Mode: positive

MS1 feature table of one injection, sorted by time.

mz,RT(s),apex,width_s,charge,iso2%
556.464,932,1.5e2,10,-,-
571.477,932,1.1e2,6,-,-
656.597,932,9.1e1,5,-,-
451.394,932,7.9e1,3,-,-
448.378,932,7.3e1,5,-,-
710.619,932,4.9e1,7,-,-
760.567,932,4.2e1,6,-,-
628.565,932,1.1e2,4,-,-
499.493,932,9.2e1,13,-,-
500.505,932,7.3e1,21,-,-
446.354,932,6.0e1,4,-,-
357.256,932,5.9e1,28,-,-
616.447,932,5.5e1,3,-,-
453.775,932,4.8e1,5,-,-
675.638,932,4.8e1,7,-,-
702.672,932,4.6e1,8,-,-
313.900,932,3.8e1,6,-,-
379.299,933,7.2e1,5,-,-
712.635,933,6.2e1,9,-,-
427.385,933,5.1e1,4,-,-
669.603,933,4.2e1,4,-,-
158.968,933,3.9e1,7,-,-
663.447,933,3.8e1,4,-,-
455.349,933,3.8e1,5,-,-
501.517,933,3.7e1,4,-,-
751.502,933,3.5e1,8,-,-
579.550,933,1.3e2,30,-,-
543.455,933,8.7e1,4,-,-
447.351,933,7.7e1,13,-,-
690.667,933,6.7e1,7,-,-
286.906,933,5.6e1,43,-,-
273.167,933,3.8e1,6,-,-
382.333,933,3.5e1,5,-,-
445.318,934,1.1e2,13,-,-
658.612,934,9.8e1,13,-,-
635.613,934,9.0e1,4,-,-
568.469,934,8.6e1,7,-,-
401.285,934,8.4e1,6,-,-
407.333,934,5.2e1,12,-,-
713.629,934,4.5e1,3,-,-
